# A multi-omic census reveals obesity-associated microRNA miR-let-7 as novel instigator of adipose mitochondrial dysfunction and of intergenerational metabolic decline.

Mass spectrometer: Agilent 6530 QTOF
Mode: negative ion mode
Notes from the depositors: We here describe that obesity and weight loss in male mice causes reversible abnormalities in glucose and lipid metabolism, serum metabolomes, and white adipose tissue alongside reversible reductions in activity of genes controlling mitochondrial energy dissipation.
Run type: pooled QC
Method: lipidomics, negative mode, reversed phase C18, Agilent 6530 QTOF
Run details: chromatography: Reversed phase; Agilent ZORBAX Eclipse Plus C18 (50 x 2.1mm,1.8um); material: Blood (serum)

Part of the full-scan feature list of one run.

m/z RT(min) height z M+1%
381.255 1.38 1.5e3 - -
908.372 1.38 1.2e3 - -
401.189 1.39 3.3e3 1 27
221.019 1.39 2.4e3 - -
673.394 1.39 2.2e3 1 57
209.003 1.39 1.5e3 - -
483.192 1.40 1.5e3 - -
388.027 1.40 1.1e3 - -
335.218 1.41 1.1e3 - -
569.349 1.42 2.1e3 1 39
630.373 1.42 2.3e3 - -
269.087 1.42 2.1e3 - -
560.299 1.43 2.2e3 1 39
583.357 1.43 1.5e3 - -
470.297 1.43 1.5e3 - -
358.998 1.43 1.3e3 - -
629.365 1.44 2.5e3 - -
195.082 1.44 1.3e3 - -
277.182 1.45 1.7e3 - -
276.991 1.46 2.8e3 - -
543.331 1.46 1.2e3 - -
195.992 1.46 1.1e3 - -
499.305 1.47 2.0e3 - -
430.156 1.47 1.1e3 - -
538.346 1.47 1.1e3 - -
454.263 1.47 3.2e3 - -
536.263 1.47 2.5e3 - -
425.268 1.47 2.3e3 1 37
373.011 1.48 1.5e3 - -
650.368 1.48 1.2e3 1 60
537.279 1.48 1.1e3 - -
551.030 1.49 1.2e3 - -
401.133 1.50 1.7e3 - -
744.380 1.50 1.1e3 - -
221.018 1.51 2.1e3 - -
223.172 1.51 1.6e3 - -
291.198 1.52 1.8e3 - -
221.012 1.52 2.1e3 - -
155.006 1.53 1.8e3 - -
195.080 1.53 1.5e3 - -
631.381 1.53 1.3e3 - -
703.001 1.54 1.1e3 - -
511.361 1.55 3.1e3 1 41
389.191 1.55 1.9e3 - -
308.191 1.55 1.2e3 - -
387.272 1.56 2.2e3 1 32
292.028 1.56 1.6e3 - -
436.280 1.56 1.7e3 - -
311.167 1.56 1.2e3 - -
155.002 1.58 2.1e3 - -
586.346 1.58 1.2e3 - -
456.994 1.59 2.0e3 - -
421.155 1.61 3.2e3 - -
174.001 1.61 2.4e3 - -
585.342 1.62 2.9e3 - -
197.962 1.63 2.1e3 - -
423.147 1.63 1.7e3 - -
239.060 1.63 1.7e3 - -
331.188 1.64 2.0e3 - -
541.318 1.64 2.0e3 - -
401.132 1.64 1.9e3 - -
159.976 1.65 1.9e3 - -
621.000 1.65 1.4e3 - -
422.145 1.65 1.4e3 - -
475.209 1.65 1.2e3 - -
566.379 1.66 2.1e3 - -
382.292 1.66 1.7e3 - -
381.233 1.66 1.2e3 - -
337.217 1.66 1.1e3 - -
180.971 1.66 1.1e3 - -
217.121 1.66 2.2e3 - -
213.184 1.66 1.8e3 - -
379.244 1.66 1.2e3 - -
594.373 1.67 1.3e3 - -
542.320 1.67 1.2e3 - -
482.150 1.68 1.4e3 - -
171.133 1.69 1.1e3 - -
792.859 1.70 1.3e3 - -
195.084 1.70 1.2e3 - -
113.070 1.71 3.0e3 - -
335.033 1.73 1.4e3 - -
292.023 1.74 1.5e3 - -
358.998 1.74 1.4e3 - -
687.406 1.74 1.2e3 - -
448.172 1.74 1.2e3 - -
158.937 1.75 1.8e3 - -
423.269 1.75 1.7e3 - -
138.019 1.75 1.6e3 - -
983.016 1.75 1.2e3 - -
376.100 1.78 1.8e3 - -
283.036 1.78 1.5e3 - -
500.173 1.78 1.2e3 - -
680.412 1.78 1.2e3 - -
132.867 1.79 1.6e3 - -
422.137 1.80 1.8e3 - -
629.191 1.80 1.2e3 - -
352.211 1.81 1.2e3 - -
277.181 1.81 1.2e3 - -
225.002 1.82 2.8e3 - -
101.002 1.82 2.4e3 - -
277.185 1.82 1.3e3 - -
301.003 1.84 2.4e3 - -
197.048 1.84 2.0e3 - -
155.003 1.84 1.8e3 - -
910.388 1.84 1.5e3 1 45
172.030 1.84 1.5e3 - -
203.027 1.84 1.2e3 - -
905.372 1.84 1.1e3 - -
275.199 1.85 3.0e3 1 30
636.349 1.85 2.9e3 1 44
179.054 1.85 2.9e3 - -
340.124 1.85 2.0e3 - -
283.032 1.85 1.9e3 - -
179.012 1.85 1.4e3 - -
221.022 1.85 2.5e3 - -
234.975 1.85 2.2e3 - -
586.364 1.85 1.4e3 - -
337.229 1.85 1.4e3 - -
561.337 1.85 1.2e3 - -
1187.743 1.86 3.2e3 1 71
822.371 1.86 2.9e3 1 45
747.385 1.86 2.7e3 - -
642.394 1.87 2.3e3 - -
181.007 1.87 1.9e3 - -
253.031 1.87 1.9e3 - -
560.332 1.87 1.7e3 - -
612.385 1.87 1.6e3 - -
463.285 1.87 1.6e3 - -
195.079 1.87 1.5e3 - -
1263.727 1.87 1.2e3 1 72
1351.750 1.87 1.2e3 - -
828.387 1.88 3.3e3 1 38
358.294 1.88 3.0e3 1 30
1269.746 1.88 2.3e3 1 65
568.356 1.88 1.9e3 - -
171.134 1.88 1.3e3 - -
419.255 1.88 1.2e3 - -
640.342 1.88 1.1e3 - -
904.372 1.90 2.0e3 - -
475.210 1.90 2.6e3 - -
221.024 1.90 2.4e3 - -
306.025 1.90 1.9e3 - -
101.004 1.90 1.7e3 - -
584.575 1.90 1.2e3 - -
762.353 1.90 1.2e3 - -
303.002 1.90 1.1e3 - -
333.202 1.91 2.3e3 1 29
389.282 1.91 2.2e3 1 31
643.387 1.91 1.8e3 1 52
302.999 1.91 1.4e3 - -
511.361 1.92 1.4e3 - -
179.054 1.93 2.4e3 - -
335.033 1.93 1.9e3 - -
461.290 1.93 1.7e3 - -
269.088 1.93 1.5e3 - -
497.294 1.93 1.3e3 - -
559.338 1.93 1.2e3 - -
437.288 1.94 2.5e3 1 32
221.019 1.95 2.3e3 - -
301.002 1.96 2.3e3 - -
277.183 1.96 1.3e3 - -
520.912 1.96 1.1e3 - -
309.173 1.97 2.1e3 - -
556.329 1.97 2.0e3 - -
381.219 1.97 1.1e3 - -
299.199 1.98 2.2e3 - -
241.215 1.98 1.6e3 - -
283.037 1.98 1.5e3 - -
423.142 1.98 1.3e3 - -
240.974 1.98 1.1e3 - -
291.008 1.99 1.8e3 - -
239.199 2.00 2.2e3 - -
300.007 2.00 1.7e3 - -
373.007 2.00 1.3e3 - -
223.140 2.00 1.2e3 - -
430.156 2.00 1.2e3 - -
401.134 2.00 2.0e3 1 22
1647.990 2.00 1.8e3 1 31
353.199 2.00 1.7e3 - -
155.003 2.00 1.6e3 - -
219.002 2.00 1.6e3 - -
225.004 2.01 2.7e3 - -
233.027 2.01 2.6e3 - -
983.012 2.01 1.5e3 - -
621.003 2.03 1.4e3 - -
373.012 2.04 1.5e3 - -
293.046 2.04 1.2e3 - -
421.253 2.05 1.4e3 - -
620.997 2.05 1.3e3 - -
113.070 2.05 3.0e3 - -
609.394 2.06 2.6e3 1 35
358.997 2.06 1.4e3 - -
520.908 2.07 1.2e3 - -
255.011 2.08 1.2e3 - -
155.001 2.09 2.1e3 - -
339.211 2.10 1.2e3 - -
599.360 2.10 1.5e3 1 42
253.136 2.10 1.1e3 - -
555.212 2.11 2.2e3 - -
312.178 2.11 1.4e3 - -
385.188 2.12 2.2e3 - -
467.195 2.12 2.0e3 - -
423.142 2.12 1.5e3 - -
637.215 2.12 1.2e3 - -
482.152 2.12 1.1e3 - -
363.174 2.13 2.1e3 - -
101.001 2.13 1.9e3 - -
543.296 2.13 1.4e3 1 33
631.199 2.14 1.4e3 - -
337.220 2.14 1.2e3 - -
463.284 2.14 1.2e3 - -
549.196 2.14 1.7e3 1 33
195.085 2.14 1.4e3 - -
146.971 2.14 1.2e3 - -
171.098 2.14 1.2e3 - -
417.321 2.14 1.2e3 - -
202.029 2.14 1.1e3 - -
374.992 2.15 2.6e3 - -
225.002 2.15 2.3e3 - -
240.977 2.15 1.1e3 - -
384.310 2.17 2.4e3 1 40
223.140 2.17 1.3e3 - -
215.033 2.17 1.2e3 - -
187.096 2.17 1.1e3 - -
283.033 2.18 1.2e3 - -
134.864 2.19 1.7e3 - -
221.019 2.19 1.6e3 - -
197.962 2.19 2.2e3 - -
155.004 2.19 2.0e3 - -
373.014 2.20 1.2e3 - -
423.148 2.23 1.8e3 - -
441.243 2.24 1.3e3 - -
538.997 2.24 1.9e3 - -
299.257 2.25 2.1e3 1 30
448.174 2.25 1.2e3 - -
375.181 2.25 1.2e3 - -
422.142 2.27 1.6e3 - -
621.000 2.27 1.5e3 - -
219.006 2.27 1.5e3 - -
709.019 2.27 1.3e3 - -
390.291 2.28 1.2e3 - -
282.250 2.29 1.3e3 - -
352.212 2.29 1.2e3 - -
253.137 2.29 1.1e3 - -
101.003 2.29 1.9e3 - -
523.225 2.30 2.2e3 - -
703.003 2.30 1.1e3 - -
154.999 2.31 1.7e3 - -
375.188 2.31 1.1e3 - -
983.013 2.33 1.3e3 - -
138.018 2.34 1.6e3 - -
292.025 2.34 1.2e3 - -
555.337 2.34 1.1e3 - -
225.002 2.34 2.3e3 - -
435.204 2.34 1.4e3 - -
174.001 2.35 2.9e3 - -
373.008 2.36 1.2e3 - -
421.157 2.37 3.3e3 - -
383.219 2.37 2.3e3 - -
265.210 2.37 1.9e3 - -
155.005 2.37 1.6e3 - -
221.012 2.37 1.5e3 - -
300.007 2.37 1.2e3 - -
219.002 2.37 1.2e3 - -
146.971 2.38 1.4e3 - -
335.034 2.38 1.3e3 - -
283.034 2.39 1.5e3 - -
358.997 2.40 1.2e3 - -
155.000 2.41 2.1e3 - -
430.157 2.41 1.1e3 - -
475.208 2.42 1.5e3 - -
663.231 2.43 2.2e3 - -
321.204 2.43 2.1e3 - -
395.238 2.43 1.8e3 - -
585.349 2.43 1.3e3 - -
687.411 2.44 2.4e3 1 38
775.433 2.44 2.1e3 1 45
739.217 2.44 1.8e3 - -
349.209 2.44 1.6e3 1 33
769.418 2.44 1.5e3 1 54
352.209 2.44 1.4e3 - -
594.349 2.44 1.4e3 - -
403.204 2.44 1.3e3 - -
447.227 2.44 1.3e3 - -
821.221 2.44 1.2e3 1 51
217.122 2.45 2.0e3 - -
1174.222 2.45 1.8e3 1 47
349.204 2.45 1.8e3 - -
433.200 2.45 1.5e3 1 38
851.426 2.45 1.4e3 1 58
823.508 2.45 1.2e3 1 60
563.288 2.45 1.1e3 - -
391.259 2.46 3.1e3 - -
577.316 2.46 3.0e3 1 51
629.311 2.46 3.0e3 1 41
365.230 2.46 3.0e3 1 24
311.172 2.46 2.6e3 - -
741.508 2.46 2.6e3 1 53
471.194 2.46 2.1e3 1 37
639.401 2.46 2.1e3 1 41
523.259 2.46 2.0e3 - -
171.102 2.46 1.9e3 - -
466.478 2.46 1.7e3 - -
533.289 2.46 1.3e3 - -
475.201 2.46 1.3e3 - -
857.434 2.46 1.2e3 1 47
393.258 2.46 1.2e3 - -
291.010 2.46 1.1e3 - -
256.235 2.47 2.7e3 - -
609.505 2.47 1.1e3 - -
553.200 2.47 1.1e3 - -
494.211 2.48 1.7e3 1 48
412.210 2.48 1.6e3 - -
477.237 2.48 1.4e3 - -
300.010 2.48 1.3e3 - -
601.279 2.48 2.3e3 - -
711.313 2.48 1.7e3 - -
146.976 2.48 1.5e3 - -
325.208 2.48 1.4e3 - -
431.171 2.48 1.3e3 - -
549.309 2.49 2.6e3 - -
655.419 2.50 2.7e3 - -
225.005 2.50 2.0e3 - -
171.098 2.50 1.4e3 - -
121.033 2.50 1.2e3 - -
305.214 2.51 1.9e3 - -
464.310 2.51 1.3e3 - -
171.133 2.51 1.1e3 - -
195.083 2.52 1.2e3 - -
656.422 2.53 1.4e3 - -
448.174 2.53 1.2e3 - -
221.011 2.54 1.5e3 - -
113.070 2.55 2.8e3 - -
101.001 2.55 1.9e3 - -
627.016 2.56 2.1e3 - -
150.997 2.56 1.3e3 - -
545.013 2.57 2.6e3 - -
291.198 2.57 2.0e3 - -
422.141 2.57 1.7e3 - -
325.189 2.57 1.1e3 - -
381.230 2.58 1.1e3 - -
269.086 2.58 1.1e3 - -
171.095 2.58 1.2e3 - -
490.281 2.58 1.1e3 - -
216.936 2.60 1.5e3 - -
353.200 2.61 3.0e3 - -
551.030 2.61 2.0e3 - -
217.120 2.62 2.0e3 - -
291.203 2.62 1.6e3 - -
218.931 2.62 1.3e3 - -
195.080 2.62 1.3e3 - -
130.944 2.63 1.5e3 - -
216.934 2.63 1.5e3 - -
712.441 2.63 1.2e3 - -
221.016 2.64 1.6e3 - -
388.028 2.64 1.3e3 - -
323.219 2.65 3.0e3 - -
397.226 2.65 2.1e3 - -
146.971 2.65 1.4e3 - -
291.007 2.66 1.7e3 - -
373.012 2.67 1.3e3 - -
405.222 2.67 1.3e3 - -
475.209 2.68 1.7e3 - -
752.512 2.68 1.5e3 1 62
423.148 2.68 1.9e3 - -
422.146 2.68 1.6e3 - -
202.029 2.68 1.3e3 - -
633.031 2.70 1.4e3 - -
485.278 2.71 1.1e3 - -
671.265 2.72 2.8e3 1 38
217.122 2.72 1.8e3 - -
158.938 2.72 1.5e3 - -
197.050 2.72 1.4e3 - -
146.973 2.72 1.1e3 - -
113.070 2.72 3.0e3 - -
282.252 2.73 1.5e3 - -
325.182 2.73 1.5e3 - -
401.132 2.73 1.2e3 - -
305.214 2.74 2.2e3 - -
734.499 2.74 2.2e3 1 56
319.229 2.74 1.4e3 - -
803.515 2.74 1.3e3 - -
778.525 2.75 2.1e3 1 52
225.007 2.75 1.5e3 - -
497.289 2.75 1.3e3 1 37
456.992 2.75 1.1e3 - -
441.248 2.77 1.6e3 - -
523.360 2.77 1.5e3 - -
253.030 2.77 1.3e3 - -
343.244 2.77 1.2e3 - -
915.531 2.77 1.2e3 - -
847.235 2.77 1.2e3 - -
171.094 2.77 1.1e3 - -
773.478 2.77 1.1e3 - -
347.218 2.77 2.5e3 - -
429.222 2.77 1.7e3 - -
771.250 2.77 1.3e3 - -
171.135 2.77 1.1e3 - -
689.247 2.78 2.4e3 - -
473.259 2.78 1.9e3 - -
